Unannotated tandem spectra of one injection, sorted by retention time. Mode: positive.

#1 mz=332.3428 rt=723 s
91.0571 | 16 / 129.9871 | 23 / 130.9842 | 28
179.1774 | 31 / 238.1914 | 18 / 240.2696 | 100
241.2790 | 19 / 261.1530 | 17

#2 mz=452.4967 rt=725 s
97.0999 | 73 / 156.0725 | 46 / 191.1826 | 84
200.2185 | 46 / 209.1266 | 81 / 228.2359 | 57
237.1486 | 54 / 242.2892 | 43 / 256.2551 | 100
259.0233 | 39 / 261.1362 | 55 / 264.9541 | 55
277.1660 | 55 / 282.3102 | 69 / 282.8148 | 63
285.2911 | 76 / 299.0846 | 37 / 312.3282 | 70
313.1931 | 49 / 322.3403 | 42 / 336.2258 | 52
340.6992 | 33 / 351.2830 | 55 / 352.7938 | 42
369.1450 | 43 / 402.4637 | 72 / 410.6819 | 51
414.7937 | 30 / 424.7244 | 48 / 434.4576 | 48
449.0492 | 57 / 449.2979 | 55 / 450.1917 | 42
450.4617 | 57

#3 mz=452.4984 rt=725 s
105.9527 | 22 / 122.0994 | 26 / 122.9555 | 26
163.0388 | 32 / 165.0582 | 22 / 178.1592 | 21
179.0227 | 27 / 188.9825 | 27 / 190.9875 | 24
193.0913 | 22 / 195.0923 | 21 / 200.1987 | 21
201.1960 | 24 / 206.0701 | 27 / 215.9787 | 24
228.2341 | 38 / 229.2441 | 35 / 256.2655 | 100
259.0234 | 22 / 262.0303 | 21 / 265.1063 | 24
284.2932 | 27 / 298.3262 | 24 / 301.1296 | 21
312.3239 | 28 / 313.6579 | 26 / 317.0721 | 23
333.3267 | 21 / 360.3097 | 29 / 379.2560 | 22
385.2148 | 22 / 385.7808 | 31 / 396.2975 | 33
449.3065 | 23 / 450.2215 | 23 / 450.2866 | 32

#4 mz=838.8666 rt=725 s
169.1213 | 12 / 172.1156 | 13 / 226.9534 | 45
294.9491 | 18 / 296.6793 | 12 / 340.9709 | 14
345.2872 | 12 / 349.8649 | 11 / 354.2481 | 13
362.9219 | 100 / 375.0474 | 15 / 404.3887 | 13
413.6892 | 16 / 415.9447 | 16 / 427.1784 | 14
430.9185 | 93 / 431.1984 | 13 / 431.9257 | 27
432.9217 | 12 / 453.4968 | 12 / 465.1976 | 12
470.1206 | 20 / 498.8776 | 37 / 498.8909 | 18
498.9091 | 41 / 500.9051 | 17 / 554.3525 | 14
566.8826 | 14 / 567.8734 | 15 / 584.2693 | 16
592.8065 | 12 / 634.1761 | 12 / 634.8753 | 13
649.2755 | 13 / 657.3912 | 13 / 691.7485 | 14

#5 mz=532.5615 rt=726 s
123.0547 | 27 / 140.1380 | 27 / 156.1372 | 34
158.9610 | 33 / 196.1268 | 32 / 199.1538 | 48
226.9571 | 100 / 230.9167 | 32 / 266.2697 | 31
272.3120 | 38 / 281.2290 | 27 / 282.9621 | 32
285.9027 | 35 / 330.0642 | 37 / 393.2321 | 24
405.2728 | 34 / 407.2564 | 37 / 429.2437 | 31
430.8311 | 37 / 449.6690 | 34 / 475.2644 | 24
475.3728 | 33 / 504.5248 | 27 / 529.2208 | 23
529.3646 | 30 / 529.4219 | 34 / 529.4800 | 25
529.4916 | 31 / 530.3603 | 28 / 530.4061 | 28
531.0015 | 37

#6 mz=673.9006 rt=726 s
129.9846 | 31 / 135.0124 | 35 / 158.9772 | 26
159.9639 | 23 / 197.9659 | 34 / 209.0807 | 48
223.1135 | 23 / 226.9507 | 91 / 249.1581 | 24
265.9559 | 100 / 266.9742 | 28 / 287.0873 | 40
294.9251 | 24 / 317.2456 | 22 / 375.3208 | 35
377.2530 | 28 / 383.2311 | 23 / 401.9277 | 26
430.6866 | 29 / 455.3616 | 31 / 469.9137 | 25
509.5793 | 27 / 556.8033 | 28 / 557.4791 | 24
560.9960 | 35 / 605.4348 | 28 / 608.7660 | 31
613.5483 | 24 / 628.4015 | 37 / 638.7958 | 31
660.0548 | 23 / 670.4132 | 24 / 670.5728 | 30
670.6089 | 23 / 671.4086 | 26 / 671.6024 | 39

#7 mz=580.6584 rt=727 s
70.9230 | 17 / 94.9550 | 19 / 129.9984 | 16
133.0859 | 17 / 175.9769 | 24 / 224.2528 | 17
226.9541 | 15 / 240.2617 | 26 / 243.9368 | 15
254.2020 | 15 / 254.2879 | 64 / 255.2996 | 41
256.2475 | 15 / 256.2772 | 31 / 259.2895 | 19
282.3188 | 66 / 283.3178 | 49 / 296.3409 | 16
297.3445 | 18 / 299.3143 | 21 / 308.9163 | 27
310.9986 | 15 / 330.9214 | 17 / 351.2205 | 15
380.9428 | 21 / 402.8317 | 18 / 405.3175 | 16
411.2067 | 20 / 441.2147 | 17 / 450.8131 | 18
464.5469 | 19 / 481.7978 | 15 / 491.2526 | 19
492.5614 | 100 / 493.5479 | 23 / 510.5526 | 27

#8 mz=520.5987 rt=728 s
111.1182 | 65 / 122.0926 | 54 / 137.1436 | 59
141.1611 | 47 / 158.9570 | 46 / 175.1307 | 56
179.0650 | 51 / 226.9576 | 52 / 240.9108 | 44
270.3235 | 51 / 278.2791 | 42 / 303.1312 | 64
304.8401 | 38 / 310.9697 | 38 / 311.8117 | 44
318.2340 | 38 / 322.8697 | 58 / 333.2755 | 45
347.8592 | 44 / 354.1018 | 47 / 365.1295 | 40
384.1809 | 40 / 385.1597 | 45 / 385.1870 | 38
401.8694 | 52 / 414.9919 | 47 / 421.2362 | 44
459.3835 | 48 / 474.3541 | 44 / 491.6919 | 41
495.3313 | 48 / 506.9789 | 45 / 517.2794 | 55
517.3504 | 56 / 518.3652 | 100 / 518.4449 | 48

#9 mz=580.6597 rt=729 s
111.0952 | 23 / 112.1139 | 22 / 129.9821 | 21
142.0626 | 22 / 156.1693 | 20 / 163.8724 | 22
226.9449 | 40 / 243.9448 | 22 / 254.2883 | 100
255.2861 | 44 / 256.2647 | 20 / 257.2672 | 25
268.2995 | 22 / 276.9441 | 23 / 282.2863 | 24
282.3170 | 87 / 283.3234 | 49 / 283.3506 | 23
284.2944 | 22 / 284.3246 | 21 / 299.3122 | 22
310.3354 | 21 / 322.9543 | 22 / 338.3836 | 21
365.1333 | 25 / 378.8839 | 21 / 379.2594 | 23
488.8700 | 23 / 492.5517 | 70 / 494.5705 | 24
510.5671 | 50 / 511.7712 | 21 / 552.6118 | 21
565.5630 | 21 / 576.3995 | 21 / 577.3259 | 24

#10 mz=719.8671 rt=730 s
85.8977 | 31 / 127.0996 | 40 / 133.0745 | 31
158.9601 | 44 / 175.9717 | 42 / 226.9504 | 100
243.9447 | 34 / 243.9702 | 32 / 305.9531 | 33
312.8775 | 42 / 313.0246 | 40 / 330.8978 | 31
353.1759 | 34 / 375.2255 | 34 / 379.1911 | 40
379.9245 | 36 / 381.8750 | 33 / 397.2886 | 42
398.8912 | 42 / 400.8831 | 37 / 405.3419 | 31
430.9395 | 39 / 444.9229 | 41 / 445.0151 | 31
445.9467 | 37 / 466.8539 | 58 / 515.8381 | 37
529.4921 | 36 / 534.8261 | 36 / 536.8465 | 31
608.8951 | 39 / 613.4072 | 34 / 648.5529 | 42
716.6905 | 33 / 716.7828 | 44 / 717.7824 | 33

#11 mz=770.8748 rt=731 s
73.9809 | 12 / 132.9916 | 17 / 136.1119 | 10
158.9609 | 19 / 175.1098 | 11 / 226.9503 | 100
227.0926 | 13 / 244.9517 | 12 / 247.1379 | 10
251.1170 | 12 / 294.9343 | 23 / 344.9546 | 10
362.9283 | 81 / 363.9173 | 11 / 363.9545 | 15
430.9113 | 40 / 439.1030 | 10 / 451.8764 | 9
471.0821 | 9 / 489.8907 | 8 / 498.9008 | 18
515.4166 | 8 / 575.6172 | 8 / 584.6198 | 11
587.1608 | 9 / 592.2496 | 9 / 595.2241 | 9
601.8198 | 13 / 610.7834 | 8 / 634.8901 | 12
638.7954 | 9 / 700.6504 | 8 / 708.7413 | 11
731.7270 | 8 / 768.5624 | 10

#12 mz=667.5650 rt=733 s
123.0369 | 29 / 158.9594 | 33 / 226.9551 | 100
251.2081 | 32 / 268.9624 | 30 / 278.2425 | 50
283.2692 | 34 / 306.2023 | 34 / 309.8942 | 25
311.2992 | 36 / 327.2416 | 25 / 355.2249 | 28
355.3486 | 28 / 362.9213 | 78 / 369.1866 | 36
395.2369 | 34 / 411.2825 | 48 / 412.2839 | 27
418.2585 | 30 / 430.8181 | 43 / 430.9006 | 34
452.8698 | 27 / 465.2227 | 30 / 465.8490 | 32
492.5245 | 36 / 502.8687 | 30 / 530.4603 | 42
535.8176 | 27 / 542.7941 | 30 / 551.1871 | 31
560.4915 | 27 / 564.9058 | 28 / 592.6024 | 30
599.3684 | 30 / 637.3134 | 28 / 664.5895 | 35

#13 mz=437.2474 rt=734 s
95.0846 | 83 / 103.9707 | 42 / 129.9890 | 83
149.0252 | 52 / 184.0505 | 45 / 200.2015 | 50
217.0785 | 72 / 221.1250 | 78 / 228.2384 | 62
235.0833 | 88 / 238.1139 | 52 / 256.2697 | 68
257.2726 | 100 / 262.9351 | 42 / 263.8870 | 55
284.3013 | 65 / 289.2538 | 22 / 299.1326 | 60
301.1268 | 83 / 309.1388 | 60 / 349.1843 | 45
357.1650 | 65 / 370.7623 | 40 / 371.1539 | 50
371.1874 | 38 / 372.1658 | 45 / 374.6505 | 12
376.1991 | 45 / 435.2285 | 77 / 435.2575 | 55

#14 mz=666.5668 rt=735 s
78.9917 | 27 / 158.9595 | 28 / 226.9583 | 37
265.9516 | 30 / 268.3075 | 31 / 283.2562 | 41
284.0330 | 27 / 284.2777 | 24 / 311.2818 | 26
312.2823 | 32 / 325.0264 | 36 / 327.9794 | 25
362.9435 | 35 / 365.2055 | 25 / 371.2157 | 26
371.7507 | 30 / 373.2395 | 24 / 395.0710 | 31
397.3188 | 27 / 405.2563 | 33 / 411.2816 | 100
412.2924 | 24 / 414.2794 | 24 / 415.2714 | 26
429.9149 | 25 / 463.9159 | 26 / 481.2205 | 29
510.2611 | 29 / 581.7724 | 24 / 595.4858 | 34
606.6529 | 29 / 644.5214 | 29 / 648.4695 | 29
663.4963 | 25 / 663.5884 | 39 / 664.6542 | 31

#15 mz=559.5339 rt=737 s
158.9671 | 39 / 216.9362 | 100 / 218.9333 | 25
226.9486 | 40 / 227.9594 | 25 / 229.1070 | 37
230.9524 | 33 / 240.9382 | 32 / 267.1068 | 21
286.9754 | 26 / 289.1824 | 28 / 298.9258 | 31
306.1672 | 24 / 308.8996 | 49 / 312.8641 | 34
312.9111 | 25 / 330.9092 | 22 / 337.1299 | 37
354.9811 | 30 / 371.1984 | 22 / 373.2198 | 26
376.9008 | 23 / 385.1674 | 26 / 391.2820 | 34
416.1992 | 23 / 418.8886 | 23 / 420.8930 | 24
421.3214 | 28 / 427.2431 | 31 / 431.3088 | 23
431.3377 | 34 / 447.3815 | 33 / 475.1723 | 23
557.4277 | 23 / 557.5144 | 41 / 557.5717 | 28

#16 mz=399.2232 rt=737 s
122.0991 | 45 / 129.9893 | 100 / 156.1393 | 44
157.1421 | 45 / 158.9643 | 47 / 183.9073 | 32
226.9544 | 29 / 231.8355 | 35 / 243.0816 | 45
249.1104 | 11 / 254.0614 | 28 / 259.0291 | 47
283.2658 | 37 / 286.2080 | 18 / 357.1345 | 35
397.1796 | 45

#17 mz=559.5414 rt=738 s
123.0479 | 41 / 158.9621 | 28 / 216.9124 | 80
218.9102 | 32 / 226.9483 | 100 / 228.9688 | 30
240.9292 | 27 / 242.9176 | 42 / 298.9262 | 27
305.9032 | 31 / 309.9222 | 30 / 312.8763 | 23
313.8899 | 25 / 332.8727 | 36 / 349.2511 | 46
352.8906 | 37 / 357.1550 | 26 / 380.8679 | 22
380.9183 | 26 / 415.3199 | 25 / 426.2414 | 25
427.3463 | 23 / 431.3382 | 24 / 431.3712 | 22
445.3951 | 31 / 461.3329 | 22 / 491.0880 | 28
494.4201 | 24 / 501.4875 | 27 / 516.8526 | 37
541.3128 | 25 / 544.2773 | 34 / 557.1170 | 26
557.4185 | 37

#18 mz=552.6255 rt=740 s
158.9700 | 21 / 162.9782 | 19 / 216.9275 | 44
221.1168 | 25 / 226.2504 | 21 / 226.9487 | 37
233.1613 | 17 / 241.2881 | 19 / 242.2888 | 24
252.2973 | 19 / 254.2915 | 100 / 255.2920 | 17
267.7549 | 21 / 268.2976 | 17 / 269.3090 | 17
282.3161 | 95 / 283.3135 | 33 / 285.2985 | 17
296.3341 | 19 / 304.9903 | 17 / 313.1708 | 25
315.1850 | 17 / 324.8553 | 20 / 359.7144 | 18
407.2452 | 17 / 437.8884 | 21 / 464.5135 | 23
465.5256 | 27 / 482.5120 | 17 / 493.5600 | 19
518.3380 | 29 / 520.6172 | 22 / 534.5545 | 25
549.8594 | 18 / 550.6092 | 35 / 550.6271 | 42

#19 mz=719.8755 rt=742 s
155.9054 | 57 / 158.9621 | 54 / 172.1225 | 58
210.1099 | 42 / 226.9480 | 88 / 227.9581 | 58
233.1201 | 40 / 242.9600 | 39 / 243.9480 | 87
309.9629 | 41 / 311.9332 | 37 / 333.7496 | 57
335.7248 | 39 / 348.9041 | 35 / 357.9566 | 35
362.9261 | 92 / 378.8883 | 100 / 379.9241 | 35
393.2180 | 40 / 398.8804 | 36 / 399.9011 | 35
401.3337 | 41 / 406.0113 | 44 / 419.3676 | 43
420.8489 | 42 / 430.9078 | 36 / 431.1919 | 43
431.3364 | 36 / 437.2114 | 51 / 487.2953 | 44
503.8791 | 40 / 504.4059 | 46 / 540.8018 | 45
558.7834 | 43 / 716.8308 | 48 / 717.3969 | 35

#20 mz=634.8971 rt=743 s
135.0394 | 5 / 158.9645 | 21 / 163.9328 | 8
185.1248 | 4 / 190.1220 | 7 / 199.0574 | 8
226.9517 | 100 / 227.9635 | 8 / 228.2314 | 6
228.9593 | 6 / 229.9678 | 6 / 294.9436 | 5
294.9489 | 5 / 296.3422 | 7 / 299.0212 | 6
343.1754 | 7 / 362.9271 | 12 / 366.2990 | 5
396.0896 | 5 / 404.2906 | 4 / 405.2826 | 5
421.2671 | 5 / 430.9147 | 8 / 434.8700 | 4
460.0039 | 7 / 534.6196 | 5 / 546.8014 | 5
550.9142 | 7 / 551.5771 | 7 / 573.5224 | 5
580.8400 | 5 / 594.4902 | 8 / 629.0712 | 5
631.3521 | 6 / 632.2966 | 6 / 632.5116 | 5

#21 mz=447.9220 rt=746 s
106.9432 | 46 / 108.9448 | 38 / 137.0688 | 54
146.9859 | 48 / 158.9666 | 74 / 195.1000 | 47
217.7816 | 29 / 223.9004 | 42 / 226.9473 | 80
242.9234 | 78 / 243.0845 | 31 / 243.9408 | 65
245.0040 | 35 / 251.1289 | 33 / 259.0289 | 38
261.1515 | 33 / 262.2096 | 30 / 266.1131 | 35
270.9872 | 28 / 330.1751 | 22 / 350.8275 | 24
378.4072 | 26 / 381.2941 | 37 / 381.7678 | 28
384.4529 | 21 / 385.3032 | 44 / 405.1273 | 23
445.2568 | 27 / 445.2923 | 37 / 445.3249 | 42
445.3571 | 100 / 446.2338 | 38 / 446.2968 | 26
446.3304 | 33 / 446.3598 | 34

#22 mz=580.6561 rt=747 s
158.9574 | 40 / 174.9366 | 27 / 188.9135 | 26
226.9503 | 22 / 229.1500 | 24 / 237.0970 | 24
240.9300 | 32 / 242.9246 | 22 / 243.9457 | 30
254.2852 | 100 / 255.2956 | 46 / 256.7250 | 25
268.3212 | 24 / 282.3131 | 98 / 296.3256 | 24
308.9165 | 23 / 310.3503 | 23 / 312.8842 | 22
376.8907 | 23 / 380.4423 | 24 / 394.4677 | 26
430.9060 | 25 / 445.1867 | 31 / 456.3387 | 26
465.5158 | 25 / 473.1394 | 25 / 492.5485 | 69
492.5549 | 69 / 493.5537 | 38 / 504.8249 | 27
509.0999 | 24 / 510.5560 | 31 / 524.5857 | 24
576.8880 | 22 / 578.6610 | 32 / 580.6599 | 23

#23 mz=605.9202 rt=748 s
122.0970 | 28 / 129.9826 | 78 / 158.9711 | 30
198.9571 | 22 / 200.9532 | 25 / 207.0956 | 19
226.9570 | 57 / 227.9680 | 25 / 245.0759 | 24
247.1595 | 19 / 249.1420 | 36 / 251.1261 | 19
257.2628 | 21 / 265.9618 | 100 / 266.9510 | 20
266.9802 | 28 / 268.9525 | 20 / 280.3124 | 23
283.2527 | 24 / 284.3002 | 59 / 285.2990 | 47
294.9431 | 36 / 366.1025 | 23 / 366.8904 | 24
367.4123 | 22 / 402.3196 | 20 / 445.1600 | 18
490.2994 | 30 / 518.8250 | 22 / 530.4372 | 28
596.8204 | 21 / 602.5021 | 26 / 603.2978 | 26
603.3369 | 29 / 603.4408 | 19 / 603.4598 | 23

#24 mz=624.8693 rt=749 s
155.8836 | 26 / 158.9569 | 56 / 218.9313 | 30
226.1704 | 28 / 226.9554 | 100 / 265.9676 | 16
268.2975 | 27 / 294.2865 | 23 / 298.9261 | 23
317.9040 | 27 / 330.9383 | 23 / 346.8807 | 29
350.0279 | 17 / 355.8997 | 16 / 401.1680 | 32
419.2470 | 29 / 425.0067 | 28 / 425.1214 | 29
430.9087 | 29 / 437.1840 | 21 / 506.8443 | 25
520.5790 | 36 / 548.4830 | 20 / 554.4451 | 19
559.1271 | 32 / 578.8313 | 19 / 592.6796 | 21
594.6948 | 23 / 604.4704 | 18 / 621.4169 | 26
621.5215 | 25 / 622.0421 | 19 / 622.3942 | 17
622.4305 | 19 / 623.2624 | 28 / 623.3270 | 17

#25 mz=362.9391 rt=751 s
47.0062 | 33 / 90.9725 | 35 / 91.0069 | 5
123.0804 | 19 / 158.9636 | 100 / 163.0707 | 24
179.1539 | 39 / 186.1064 | 4 / 207.1375 | 28
217.0334 | 20 / 226.9482 | 35 / 290.9148 | 22
304.1272 | 46 / 347.1457 | 26

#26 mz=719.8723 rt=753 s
158.9626 | 71 / 159.9662 | 31 / 226.9524 | 64
228.2383 | 28 / 237.1055 | 31 / 242.9344 | 47
243.9383 | 100 / 265.9644 | 31 / 268.9916 | 31
294.9827 | 32 / 299.1358 | 30 / 311.1273 | 29
370.8808 | 29 / 383.2733 | 35 / 385.2805 | 38
389.1654 | 29 / 397.2734 | 44 / 398.9689 | 34
400.8933 | 39 / 447.9287 | 39 / 490.8676 | 40
508.5885 | 33 / 509.5829 | 37 / 515.9037 | 46
516.8524 | 29 / 534.8378 | 40 / 558.7914 | 35
570.3578 | 31 / 570.9610 | 30 / 614.2814 | 33
648.4539 | 31 / 686.4447 | 47 / 690.7907 | 35
716.7662 | 32 / 717.3252 | 31 / 717.4530 | 39

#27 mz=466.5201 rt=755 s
85.9707 | 57 / 106.9264 | 39 / 116.0567 | 48
129.9888 | 67 / 134.9977 | 55 / 135.0762 | 57
158.9694 | 69 / 172.1119 | 81 / 184.0765 | 55
197.9675 | 60 / 224.1527 | 39 / 226.8007 | 63
226.9581 | 67 / 228.2252 | 82 / 242.2538 | 100
244.8819 | 75 / 252.9557 | 55 / 259.1177 | 43
279.1672 | 67 / 317.1621 | 51 / 320.9620 | 52
329.2427 | 66 / 336.1983 | 58 / 345.2887 | 43
363.0411 | 46 / 365.2150 | 42 / 383.0341 | 48
399.2411 | 63 / 401.2060 | 57 / 407.2338 | 48
409.4072 | 48 / 411.9415 | 70 / 418.2361 | 43
432.8238 | 61 / 446.1737 | 70 / 464.2775 | 51

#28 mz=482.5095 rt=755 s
97.0980 | 37 / 111.0739 | 39 / 123.0432 | 57
129.9795 | 39 / 140.9577 | 33 / 153.0491 | 47
158.9630 | 61 / 162.9468 | 37 / 170.8418 | 40
171.1772 | 42 / 198.1875 | 41 / 213.0079 | 44
226.9564 | 49 / 237.9752 | 38 / 242.9914 | 38
243.2456 | 38 / 254.2766 | 45 / 279.0716 | 48
302.8985 | 40 / 310.3205 | 39 / 313.3103 | 40
316.9222 | 36 / 317.0496 | 37 / 351.1290 | 37
354.4189 | 40 / 413.2712 | 41 / 422.2885 | 38
435.2231 | 35 / 439.1265 | 38 / 441.2539 | 43
442.2903 | 37 / 451.4759 | 62 / 454.3295 | 41
479.2933 | 44 / 479.4936 | 37 / 480.5490 | 100

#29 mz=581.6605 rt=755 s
108.9572 | 13 / 127.1548 | 13 / 158.9627 | 24
159.9381 | 11 / 170.1850 | 14 / 223.1245 | 12
226.2507 | 13 / 226.9493 | 22 / 228.2648 | 14
240.9225 | 12 / 241.2744 | 12 / 243.9345 | 14
244.9187 | 12 / 254.2876 | 100 / 255.2842 | 17
256.2619 | 17 / 268.3026 | 16 / 282.3200 | 75
283.3139 | 17 / 285.1961 | 15 / 295.0059 | 14
296.3324 | 12 / 332.9407 | 12 / 390.8647 | 12
398.8608 | 13 / 470.8260 | 12 / 492.5545 | 45
493.5620 | 19 / 494.5647 | 16 / 502.8288 | 12
508.3348 | 12 / 512.5576 | 12 / 562.5677 | 11
563.3650 | 12 / 579.4835 | 19 / 579.6100 | 13

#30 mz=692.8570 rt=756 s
62.8887 | 33 / 63.9258 | 21 / 108.8721 | 26
158.9629 | 33 / 209.1201 | 28 / 210.1362 | 26
216.9264 | 33 / 226.9534 | 100 / 235.1131 | 23
265.9703 | 33 / 284.9082 | 30 / 291.1564 | 24
294.9274 | 25 / 296.2982 | 25 / 331.2234 | 26
339.9938 | 23 / 345.2711 | 25 / 352.8822 | 30
352.9100 | 23 / 354.8955 | 20 / 366.8744 | 22
391.1792 | 27 / 430.9119 | 30 / 455.2284 | 34
494.5824 | 27 / 507.1835 | 22 / 518.3530 | 25
539.0888 | 26 / 601.4910 | 23 / 643.4398 | 23
648.5689 | 21 / 687.4645 | 25 / 689.4807 | 28
689.5115 | 22 / 689.5486 | 27 / 689.8906 | 25

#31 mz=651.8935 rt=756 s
106.9452 | 30 / 129.9863 | 85 / 158.9671 | 37
226.9598 | 39 / 227.9525 | 30 / 242.9252 | 40
243.9405 | 53 / 255.9247 | 30 / 270.9762 | 30
271.1147 | 33 / 282.2774 | 27 / 307.1869 | 33
332.2265 | 30 / 341.1642 | 41 / 362.9435 | 32
375.2076 | 43 / 385.2682 | 41 / 386.2773 | 34
413.3035 | 49 / 420.9128 | 37 / 430.9903 | 29
447.1160 | 34 / 466.8783 | 34 / 470.1187 | 30
487.8933 | 30 / 488.8611 | 38 / 502.9744 | 30
506.5434 | 28 / 586.5472 | 32 / 619.3708 | 34
621.8969 | 36 / 648.5284 | 33 / 649.3539 | 29
649.4443 | 100 / 649.5596 | 28 / 649.6337 | 32

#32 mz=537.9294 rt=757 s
129.9904 | 100 / 131.9946 | 35 / 158.9684 | 48
181.0939 | 37 / 197.9971 | 50 / 198.9669 | 29
199.9638 | 31 / 218.9235 | 32 / 221.9817 | 38
226.9451 | 61 / 226.9777 | 48 / 227.9577 | 49
230.9240 | 30 / 242.9286 | 33 / 251.7143 | 30
256.2739 | 40 / 263.8952 | 39 / 265.9695 | 38
265.9922 | 31 / 299.9259 | 29 / 315.0414 | 25
336.9464 | 31 / 339.1836 | 24 / 359.1616 | 31
363.2235 | 38 / 366.8930 | 27 / 366.9197 | 36
463.2254 | 27 / 500.2495 | 33 / 504.8268 | 32
519.3315 | 38 / 521.3860 | 38 / 535.3198 | 28
535.3657 | 26 / 535.4756 | 33 / 536.2678 | 36

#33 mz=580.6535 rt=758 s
90.9735 | 14 / 108.0548 | 13 / 158.9641 | 18
180.8124 | 12 / 208.2051 | 15 / 226.2609 | 12
226.9559 | 22 / 230.9383 | 16 / 242.2795 | 15
242.9221 | 15 / 243.8055 | 12 / 243.9421 | 17
254.2879 | 98 / 255.2892 | 26 / 256.2888 | 14
257.2701 | 14 / 268.2929 | 26 / 269.3318 | 15
271.2963 | 14 / 282.3183 | 100 / 283.3054 | 16
285.1406 | 14 / 296.3409 | 16 / 312.8778 | 26
366.1456 | 14 / 492.5591 | 45 / 493.5332 | 12
493.5609 | 15 / 511.5627 | 12 / 524.5561 | 12
536.6545 | 15 / 577.3753 | 12 / 577.4088 | 16
578.4857 | 15 / 578.6133 | 23 / 578.6445 | 14

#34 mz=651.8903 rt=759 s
158.9730 | 27 / 221.1138 | 24 / 226.9538 | 100
242.9167 | 57 / 243.9441 | 27 / 244.9772 | 23
265.9686 | 37 / 270.9774 | 33 / 292.2854 | 23
311.9144 | 22 / 313.0425 | 27 / 326.3800 | 33
329.2634 | 28 / 330.9080 | 37 / 350.9224 | 24
368.1571 | 43 / 385.2824 | 32 / 386.2932 | 24
405.1935 | 33 / 431.9261 | 24 / 450.8299 | 22
484.8661 | 23 / 488.8450 | 26 / 492.5666 | 24
548.7922 | 25 / 561.2984 | 27 / 579.4362 | 23
585.5590 | 28 / 588.8495 | 32 / 593.4467 | 24
612.3188 | 30 / 628.8263 | 28 / 648.4359 | 27
648.5168 | 24 / 649.4516 | 43 / 649.5704 | 27

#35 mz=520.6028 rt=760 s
122.1102 | 48 / 148.9839 | 32 / 156.1420 | 29
162.9472 | 35 / 181.9553 | 23 / 193.0950 | 23
242.2828 | 26 / 249.9021 | 24 / 251.2775 | 18
295.1433 | 16 / 305.8963 | 16 / 315.0993 | 27
320.1983 | 27 / 327.1589 | 28 / 331.1772 | 18
361.0191 | 20 / 363.2097 | 23 / 365.1257 | 17
367.2486 | 19 / 385.1714 | 60 / 396.9027 | 37
412.8318 | 30 / 414.8258 | 20 / 435.2699 | 23
436.2078 | 20 / 450.8497 | 16 / 505.5473 | 24
517.3559 | 100 / 517.3918 | 28 / 517.4585 | 20
518.3495 | 26 / 518.5632 | 32

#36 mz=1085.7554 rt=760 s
80.0448 | 10 / 150.8877 | 11 / 158.9653 | 12
213.2493 | 10 / 226.9526 | 100 / 228.9553 | 12
265.9515 | 11 / 362.9369 | 8 / 401.9491 | 11
419.1821 | 11 / 427.2477 | 10 / 507.0863 | 10
537.9229 | 10 / 538.9517 | 9 / 542.9331 | 12
546.8965 | 15 / 566.9160 | 8 / 580.5692 | 11
634.8501 | 11 / 643.1138 | 10 / 731.7964 | 12
747.9118 | 10 / 814.8890 | 9 / 835.8055 | 10
838.9008 | 8 / 855.8175 | 7 / 857.7147 | 8
859.7189 | 8 / 877.8444 | 10 / 881.7780 | 22
882.7665 | 8 / 882.8705 | 8 / 908.0963 | 11
945.7695 | 7 / 972.8333 | 8 / 1083.7408 | 7

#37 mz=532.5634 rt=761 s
158.9747 | 64 / 162.9399 | 67 / 175.9555 | 52
221.1903 | 56 / 226.9490 | 100 / 233.9327 | 52
235.1323 | 52 / 270.3094 | 59 / 281.0257 | 70
294.9593 | 56 / 312.8784 | 53 / 347.2888 | 69
356.9100 | 70 / 357.1504 | 83 / 369.8866 | 56
375.1591 | 66 / 381.2837 | 56 / 401.1409 | 75
419.3985 | 75 / 425.0484 | 69 / 425.1550 | 56
443.3170 | 56 / 445.3748 | 75 / 448.2073 | 66
459.5290 | 67 / 465.2578 | 75 / 481.8406 | 58
485.1675 | 52 / 489.4893 | 69 / 492.0629 | 66
496.3236 | 61 / 520.8885 | 63 / 523.6147 | 59
525.1808 | 58 / 529.3926 | 92 / 530.3787 | 83

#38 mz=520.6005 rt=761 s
135.0035 | 60 / 162.9348 | 37 / 167.0618 | 67
226.9467 | 57 / 263.1160 | 39 / 268.2655 | 78
270.3242 | 100 / 277.1397 | 39 / 279.1690 | 63
315.1492 | 79 / 324.9336 | 40 / 357.1917 | 58
359.2426 | 72 / 368.3701 | 52 / 382.9232 | 42
385.1758 | 37 / 386.2222 | 69 / 390.8584 | 55
398.7791 | 37 / 423.2182 | 54 / 423.3572 | 42
429.2809 | 49 / 430.8476 | 39 / 437.2679 | 46
454.7128 | 61 / 455.3292 | 45 / 477.2647 | 55
517.3688 | 36 / 518.3433 | 85 / 518.4049 | 61
518.5518 | 40

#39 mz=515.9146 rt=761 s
106.9518 | 60 / 107.9617 | 79 / 129.9823 | 47
158.9572 | 50 / 174.9311 | 100 / 174.9547 | 39
175.9555 | 79 / 191.0590 | 47 / 192.0000 | 45
226.9520 | 56 / 243.1319 | 79 / 243.9386 | 60
245.1573 | 69 / 254.2079 | 100 / 267.8683 | 66
293.1592 | 65 / 300.8857 | 73 / 315.0927 | 42
316.1948 | 73 / 319.2211 | 66 / 327.3212 | 32
334.8494 | 65 / 336.3245 | 65 / 378.3660 | 68
382.8615 | 61 / 383.8853 | 65 / 417.3245 | 55
419.2275 | 50 / 421.1429 | 55 / 448.8557 | 85
474.3158 | 50 / 475.0912 | 48 / 508.7538 | 35
513.3730 | 47 / 513.4279 | 69 / 514.3253 | 45

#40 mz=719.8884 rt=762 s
90.9772 | 15 / 134.9962 | 15 / 144.9303 | 16
158.9765 | 22 / 179.1558 | 19 / 188.0834 | 14
194.1244 | 15 / 226.9524 | 100 / 228.9601 | 14
242.0078 | 15 / 242.9263 | 26 / 286.1483 | 17
292.3462 | 17 / 294.2018 | 20 / 311.1664 | 22
340.1895 | 18 / 368.8702 | 20 / 379.9261 | 15
394.2144 | 14 / 412.2186 | 18 / 419.3578 | 22
420.8329 | 25 / 420.8696 | 15 / 430.9251 | 16
432.3387 | 14 / 448.8852 | 13 / 466.8572 | 16
509.6018 | 15 / 527.2241 | 13 / 538.8417 | 26
585.1492 | 17 / 601.1863 | 16 / 608.9132 | 17
647.5390 | 17 / 649.4630 | 14 / 716.8335 | 15

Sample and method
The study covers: Acropora yongei, Pocillopora damicornis, Bryopsis, Halimeda
Instrument: maXis
Method: maXis instrument
Title: coral-algae laboratory interaction experiments
Accession: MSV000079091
